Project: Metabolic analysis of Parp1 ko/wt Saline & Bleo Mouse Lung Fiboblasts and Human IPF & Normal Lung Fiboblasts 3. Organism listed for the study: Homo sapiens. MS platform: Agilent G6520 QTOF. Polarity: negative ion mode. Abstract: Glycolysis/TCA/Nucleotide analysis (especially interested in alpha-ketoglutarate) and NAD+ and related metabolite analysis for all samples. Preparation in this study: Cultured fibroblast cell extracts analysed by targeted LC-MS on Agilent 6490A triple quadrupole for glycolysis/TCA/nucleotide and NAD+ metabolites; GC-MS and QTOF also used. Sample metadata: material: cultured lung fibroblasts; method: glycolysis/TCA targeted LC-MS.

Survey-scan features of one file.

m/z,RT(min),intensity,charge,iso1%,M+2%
325.003,17.39,6.1e2,-,-,-
571.040,17.39,5.7e2,-,-,-
346.992,17.41,1.1e3,-,-,-
541.034,17.41,6.8e2,-,-,-
208.068,17.41,5.6e2,-,-,-
336.999,17.42,9.2e2,-,-,-
367.004,17.44,9.1e2,-,-,-
145.014,17.44,8.4e2,-,-,-
387.996,17.44,5.5e2,-,-,-
318.976,17.46,7.8e2,-,-,-
528.052,17.49,1.2e3,-,-,-
330.900,17.49,9.0e2,-,-,-
348.903,17.52,1.1e3,-,-,-
176.982,17.52,4.7e2,-,-,-
291.027,17.54,7.5e2,-,-,-
254.912,17.54,7.3e2,-,-,-
253.913,17.56,7.8e2,-,-,-
130.087,17.56,5.0e2,-,-,-
129.089,17.56,4.5e2,-,-,-
528.047,17.57,1.2e3,-,-,-
455.093,17.57,1.1e3,-,-,-
289.948,17.59,8.7e2,-,-,-
299.002,17.59,7.3e2,-,-,-
808.121,17.59,6.1e2,-,-,-
365.928,17.59,6.0e2,-,-,-
982.418,17.61,6.3e2,-,-,-
665.350,17.61,5.8e2,-,-,-
529.060,17.62,1.1e3,-,-,-
192.962,17.62,5.4e2,-,-,-
709.941,17.62,5.3e2,-,-,-
347.050,17.66,8.4e2,-,-,-
392.942,17.66,5.6e2,-,-,-
744.066,17.66,4.6e2,-,-,-
290.945,17.67,7.5e2,-,-,-
989.007,17.67,6.0e2,-,-,-
311.169,17.67,5.9e2,-,-,-
313.966,17.67,5.5e2,-,-,-
420.992,17.67,4.5e2,-,-,-
384.968,17.69,1.1e3,-,-,-
502.005,17.69,6.0e2,-,-,-
414.978,17.69,5.1e2,-,-,-
249.031,17.70,1.1e3,-,-,-
193.052,17.70,8.1e2,-,-,-
235.179,17.70,6.3e2,-,-,-
208.071,17.70,6.0e2,-,-,-
305.021,17.70,5.2e2,-,-,-
257.920,17.70,5.1e2,-,-,-
462.941,17.70,4.6e2,-,-,-
581.957,17.72,8.6e2,-,-,-
978.980,17.72,6.4e2,-,-,-
487.284,17.74,1.0e3,-,-,-
234.920,17.74,8.8e2,-,-,-
292.892,17.74,5.3e2,-,-,-
325.011,17.77,5.3e2,-,-,-
487.289,17.79,1.1e3,-,-,-
193.057,17.79,6.2e2,-,-,-
143.105,17.80,8.7e2,-,-,-
233.925,17.82,7.6e2,-,-,-
257.924,17.82,7.5e2,-,-,-
396.865,17.82,6.7e2,-,-,-
314.961,17.82,6.5e2,-,-,-
306.075,17.82,5.3e2,-,-,-
152.937,17.82,5.3e2,-,-,-
332.910,17.82,4.9e2,-,-,-
503.275,17.82,4.7e2,-,-,-
176.043,17.84,6.4e2,-,-,-
171.102,17.84,5.6e2,-,-,-
285.101,17.85,8.4e2,-,-,-
364.888,17.85,5.8e2,-,-,-
474.838,17.85,4.6e2,-,-,-
114.933,17.87,6.9e2,-,-,-
261.055,17.89,7.7e2,-,-,-
292.886,17.89,6.1e2,-,-,-
470.249,17.89,4.8e2,-,-,-
1005.972,17.90,9.0e2,-,-,-
150.936,17.90,5.2e2,-,-,-
290.907,17.90,4.8e2,-,-,-
285.097,17.92,7.6e2,-,-,-
581.958,17.92,7.0e2,-,-,-
433.293,17.92,6.5e2,-,-,-
115.005,17.92,5.7e2,-,-,-
299.007,17.92,5.6e2,-,-,-
981.710,17.92,5.3e2,-,-,-
154.996,17.94,5.2e2,-,-,-
983.994,17.95,1.2e3,-,-,-
192.957,17.95,7.0e2,-,-,-
252.922,17.95,6.1e2,-,-,-
287.909,17.95,6.0e2,-,-,-
728.995,17.95,5.5e2,-,-,-
384.971,17.95,5.3e2,-,-,-
176.045,17.97,8.9e2,-,-,-
116.969,17.97,6.9e2,-,-,-
199.168,17.99,4.5e2,-,-,-
209.935,18.00,7.6e2,-,-,-
856.977,18.00,7.5e2,-,-,-
176.983,18.00,7.2e2,-,-,-
152.939,18.00,6.2e2,-,-,-
223.020,18.02,5.9e2,-,-,-
337.893,18.02,5.7e2,-,-,-
983.812,18.02,5.2e2,-,-,-
305.025,18.02,4.8e2,-,-,-
136.936,18.04,1.0e3,-,-,-
96.970,18.04,6.1e2,-,-,-
364.888,18.05,6.5e2,-,-,-
693.970,18.05,5.9e2,-,-,-
882.021,18.05,5.8e2,-,-,-
129.091,18.05,5.2e2,-,-,-
856.984,18.07,5.5e2,-,-,-
143.107,18.09,8.1e2,-,-,-
198.955,18.09,7.3e2,-,-,-
142.021,18.09,6.0e2,-,-,-
503.267,18.09,5.5e2,-,-,-
299.004,18.09,5.3e2,-,-,-
337.897,18.09,4.9e2,-,-,-
284.267,18.10,9.8e2,-,-,-
335.900,18.10,5.9e2,-,-,-
314.908,18.12,7.4e2,-,-,-
489.284,18.12,5.2e2,-,-,-
209.934,18.14,8.7e2,-,-,-
259.922,18.14,7.9e2,-,-,-
313.907,18.14,6.1e2,-,-,-
311.166,18.14,4.7e2,-,-,-
287.911,18.15,9.2e2,-,-,-
314.901,18.15,7.0e2,-,-,-
338.894,18.15,5.6e2,-,-,-
235.180,18.17,6.9e2,-,-,-
171.101,18.17,5.4e2,-,-,-
396.861,18.19,7.5e2,-,-,-
310.900,18.19,7.0e2,-,-,-
292.888,18.19,6.5e2,-,-,-
332.910,18.19,5.3e2,-,-,-
259.916,18.19,5.2e2,-,-,-
119.135,18.20,1.1e3,-,-,-
241.219,18.22,6.4e2,-,-,-
882.030,18.22,4.9e2,-,-,-
270.933,18.22,4.8e2,-,-,-
257.925,18.24,7.1e2,-,-,-
152.934,18.24,6.4e2,-,-,-
208.070,18.24,5.8e2,-,-,-
255.820,18.24,5.2e2,-,-,-
299.000,18.25,5.1e2,-,-,-
241.213,18.27,6.8e2,-,-,-
193.053,18.27,6.7e2,-,-,-
292.894,18.27,6.2e2,-,-,-
380.903,18.27,4.5e2,-,-,-
209.067,18.30,5.1e2,-,-,-
253.216,18.30,4.6e2,-,-,-
249.034,18.32,1.0e3,-,-,-
259.020,18.32,9.8e2,-,-,-
259.921,18.32,5.7e2,-,-,-
255.825,18.32,5.0e2,-,-,-
276.931,18.32,4.9e2,-,-,-
325.008,18.33,5.6e2,-,-,-
311.910,18.35,7.2e2,-,-,-
214.913,18.35,5.4e2,-,-,-
157.123,18.37,1.1e3,-,-,-
219.843,18.37,6.0e2,-,-,-
433.288,18.37,4.9e2,-,-,-
999.016,18.37,4.5e2,-,-,-
132.900,18.38,8.7e2,-,-,-
177.897,18.38,8.2e2,-,-,-
289.029,18.38,7.9e2,-,-,-
287.909,18.38,7.9e2,-,-,-
176.982,18.40,7.5e2,-,-,-
433.295,18.40,6.4e2,-,-,-
171.137,18.42,8.7e2,-,-,-
270.890,18.43,6.7e2,-,-,-
968.999,18.43,5.3e2,-,-,-
130.088,18.45,6.4e2,-,-,-
137.892,18.47,7.0e2,-,-,-
335.899,18.47,5.5e2,-,-,-
235.179,18.48,8.2e2,-,-,-
159.892,18.48,6.3e2,-,-,-
428.837,18.48,5.4e2,-,-,-
177.894,18.50,6.5e2,-,-,-
310.989,18.50,5.9e2,-,-,-
311.910,18.50,4.8e2,-,-,-
259.917,18.52,5.7e2,-,-,-
150.934,18.52,4.6e2,-,-,-
331.916,18.52,4.6e2,-,-,-
270.937,18.52,4.6e2,-,-,-
299.004,18.53,6.5e2,-,-,-
193.052,18.53,6.2e2,-,-,-
279.232,18.55,4.5e2,-,-,-
422.002,18.57,8.9e2,-,-,-
281.247,18.57,8.7e2,-,-,-
121.028,18.57,7.0e2,-,-,-
227.201,18.58,5.3e2,-,-,-
747.084,18.60,5.9e2,-,-,-
130.086,18.60,5.3e2,-,-,-
156.942,18.60,5.0e2,-,-,-
257.921,18.62,8.0e2,-,-,-
595.980,18.65,7.6e2,-,-,-
996.276,18.65,7.1e2,-,-,-
241.216,18.65,7.0e2,-,-,-
314.908,18.65,5.8e2,-,-,-
1007.985,18.65,5.4e2,-,-,-
119.134,18.67,1.1e3,-,-,-
755.982,18.67,9.8e2,-,-,-
664.107,18.67,5.8e2,-,-,-
474.838,18.67,5.5e2,-,-,-
253.214,18.67,5.2e2,-,-,-
208.068,18.68,5.1e2,-,-,-
693.970,18.68,4.6e2,-,-,-
466.022,18.70,7.4e2,-,-,-
1063.013,18.73,6.0e2,-,-,-
269.245,18.73,5.8e2,-,-,-
487.288,18.75,1.1e3,-,-,-
396.863,18.75,8.6e2,-,-,-
335.900,18.75,5.7e2,-,-,-
129.091,18.75,5.4e2,-,-,-
489.279,18.77,7.4e2,-,-,-
364.885,18.77,7.2e2,-,-,-
196.906,18.78,7.9e2,-,-,-
192.066,18.78,4.7e2,-,-,-
311.911,18.78,4.5e2,-,-,-
155.946,18.80,6.2e2,-,-,-
909.053,18.80,5.2e2,-,-,-
352.856,18.80,4.9e2,-,-,-
287.910,18.82,6.8e2,-,-,-
305.022,18.83,5.3e2,-,-,-
235.180,18.86,7.0e2,-,-,-
635.352,18.86,5.2e2,-,-,-
503.270,18.86,4.9e2,-,-,-
257.819,18.86,4.7e2,-,-,-
474.843,18.88,5.2e2,-,-,-
214.913,18.88,4.7e2,-,-,-
433.295,18.90,6.6e2,-,-,-
337.899,18.90,6.0e2,-,-,-
156.945,18.90,5.6e2,-,-,-
192.956,18.90,4.9e2,-,-,-
261.057,18.91,1.0e3,-,-,-
174.989,18.91,7.5e2,-,-,-
581.956,18.91,6.5e2,-,-,-
193.049,18.91,5.5e2,-,-,-
173.956,18.93,1.0e3,-,-,-
292.890,18.96,7.6e2,-,-,-
440.871,18.96,5.0e2,-,-,-
595.011,18.98,9.2e2,1,52,-
209.934,18.98,9.1e2,-,-,-
136.890,18.98,8.6e2,-,-,-
314.905,18.98,8.3e2,-,-,-
1080.010,18.98,6.4e2,-,-,-
208.071,18.98,5.7e2,-,-,-
173.954,19.00,1.0e3,-,-,-
299.003,19.00,6.2e2,-,-,-
193.054,19.00,6.0e2,-,-,-
709.944,19.00,5.1e2,-,-,-
276.927,19.00,4.7e2,-,-,-
299.080,19.01,8.8e2,-,-,-
116.966,19.01,8.8e2,-,-,-
152.935,19.01,7.3e2,-,-,-
259.919,19.01,6.9e2,-,-,-
882.019,19.01,5.8e2,-,-,-
255.823,19.01,4.9e2,-,-,-
261.063,19.03,8.7e2,-,-,-
176.045,19.03,8.3e2,-,-,-
310.900,19.03,7.0e2,-,-,-
257.922,19.03,6.8e2,-,-,-
311.905,19.03,5.4e2,-,-,-
596.002,19.03,4.7e2,-,-,-
255.091,19.05,7.3e2,-,-,-
259.018,19.05,7.1e2,-,-,-
198.954,19.05,5.9e2,-,-,-
364.881,19.05,5.7e2,-,-,-
335.903,19.05,5.3e2,-,-,-
174.955,19.08,1.1e3,-,-,-
199.167,19.08,4.8e2,-,-,-
209.067,19.08,4.7e2,-,-,-
177.040,19.10,9.5e2,-,-,-
984.007,19.11,1.1e3,-,-,-
978.982,19.13,7.8e2,-,-,-
316.972,19.15,8.3e2,-,-,-
438.957,19.15,7.1e2,-,-,-
360.977,19.16,6.1e2,-,-,-
312.964,19.16,5.4e2,-,-,-
693.971,19.18,4.5e2,-,-,-
177.038,19.20,9.2e2,-,-,-
299.006,19.20,8.3e2,-,-,-
171.135,19.20,7.2e2,-,-,-
1063.020,19.20,6.1e2,-,-,-
728.997,19.20,4.6e2,-,-,-
374.971,19.21,8.9e2,-,-,-
116.970,19.21,8.4e2,-,-,-
90.018,19.21,5.9e2,-,-,-
152.934,19.21,5.6e2,-,-,-
245.005,19.23,8.8e2,-,-,-
968.996,19.25,4.7e2,-,-,-
85.030,19.26,1.1e3,-,-,-
235.181,19.26,6.4e2,-,-,-
302.012,19.28,1.1e3,-,-,-
416.098,19.28,1.1e3,-,-,-
1018.089,19.28,1.1e3,-,-,-
174.952,19.28,9.9e2,-,-,-
89.043,19.28,6.7e2,-,-,-
241.215,19.28,6.2e2,-,-,-
171.100,19.28,5.9e2,-,-,-
489.284,19.28,5.2e2,-,-,-
213.003,19.28,5.1e2,-,-,-
1177.238,19.28,4.6e2,-,-,-
1007.984,19.30,6.4e2,-,-,-
235.177,19.30,5.0e2,-,-,-
418.097,19.30,4.6e2,-,-,-
214.997,19.31,9.2e2,-,-,-
121.034,19.31,5.5e2,-,-,-
391.565,19.31,5.5e2,-,-,-
641.995,19.31,5.4e2,-,-,-
171.138,19.33,7.1e2,-,-,-
223.023,19.33,6.1e2,-,-,-
121.030,19.33,6.0e2,-,-,-
310.005,19.35,1.1e3,-,-,-
116.967,19.36,7.7e2,-,-,-
152.048,19.36,7.7e2,-,-,-
227.200,19.36,6.2e2,-,-,-
753.047,19.36,5.8e2,-,-,-
982.402,19.36,5.2e2,-,-,-
785.151,19.40,6.3e2,-,-,-
461.004,19.40,6.0e2,-,-,-
130.088,19.40,5.5e2,-,-,-
484.960,19.40,5.0e2,-,-,-
174.955,19.41,9.6e2,-,-,-
822.010,19.41,4.5e2,-,-,-
487.289,19.43,7.9e2,-,-,-
73.029,19.43,6.1e2,-,-,-
930.056,19.43,5.7e2,-,-,-
802.032,19.43,4.7e2,-,-,-
425.094,19.45,9.8e2,-,-,-
950.042,19.46,8.4e2,-,-,-
241.216,19.46,7.4e2,-,-,-
411.075,19.46,6.6e2,-,-,-
989.020,19.46,4.9e2,-,-,-
820.043,19.46,4.8e2,-,-,-
186.987,19.49,1.0e3,-,-,-
462.976,19.49,6.0e2,-,-,-
261.056,19.51,8.4e2,-,-,-
978.975,19.53,7.2e2,-,-,-
709.936,19.53,4.7e2,-,-,-
383.031,19.56,1.1e3,-,-,-
166.976,19.56,1.0e3,-,-,-
242.944,19.56,5.9e2,-,-,-
222.939,19.56,5.1e2,-,-,-
289.958,19.56,4.9e2,-,-,-
287.960,19.58,1.1e3,-,-,-
456.954,19.58,7.9e2,-,-,-
121.031,19.58,7.4e2,-,-,-
142.021,19.58,4.8e2,-,-,-
281.249,19.59,7.2e2,-,-,-
136.892,19.59,6.6e2,-,-,-
454.891,19.59,5.7e2,-,-,-
443.912,19.59,5.2e2,-,-,-
362.049,19.61,8.6e2,-,-,-
367.935,19.61,8.1e2,-,-,-
450.946,19.61,5.4e2,-,-,-
115.075,19.63,7.6e2,-,-,-
364.907,19.63,6.9e2,-,-,-
522.891,19.63,5.8e2,-,-,-
909.052,19.63,4.7e2,-,-,-
293.994,19.64,1.1e3,-,-,-
227.940,19.64,1.0e3,-,-,-
296.994,19.64,6.7e2,-,-,-
348.926,19.64,5.9e2,-,-,-
341.943,19.64,5.2e2,-,-,-
177.043,19.64,5.1e2,-,-,-
443.918,19.68,6.6e2,-,-,-
431.110,19.68,4.5e2,-,-,-
196.976,19.69,9.5e2,-,-,-
208.072,19.69,6.4e2,-,-,-
235.178,19.69,4.6e2,-,-,-
371.973,19.71,1.1e3,-,-,-
249.033,19.71,9.2e2,-,-,-
755.979,19.73,1.0e3,-,-,-
234.920,19.73,8.9e2,-,-,-
380.991,19.73,7.4e2,-,-,-
255.822,19.73,4.8e2,-,-,-
433.297,19.74,6.3e2,-,-,-
489.276,19.74,4.9e2,-,-,-
489.285,19.78,5.9e2,-,-,-
260.920,19.78,5.2e2,-,-,-
259.919,19.79,7.3e2,-,-,-
233.925,19.79,7.0e2,-,-,-
209.935,19.81,7.6e2,-,-,-
261.059,19.83,9.7e2,-,-,-
257.921,19.83,9.2e2,-,-,-
209.932,19.83,6.1e2,-,-,-
292.893,19.83,5.1e2,-,-,-
211.930,19.83,4.6e2,-,-,-
691.980,19.84,9.1e2,-,-,-
314.909,19.84,8.7e2,-,-,-
332.916,19.84,8.1e2,-,-,-
287.912,19.84,6.8e2,-,-,-
433.294,19.84,5.8e2,-,-,-
176.893,19.84,4.9e2,-,-,-
276.932,19.86,5.7e2,-,-,-
311.910,19.86,4.9e2,-,-,-
116.971,19.89,9.9e2,-,-,-
364.890,19.89,4.8e2,-,-,-
288.914,19.91,1.0e3,-,-,-
478.880,19.91,8.1e2,-,-,-
361.036,19.91,6.1e2,-,-,-
426.901,19.91,6.0e2,-,-,-
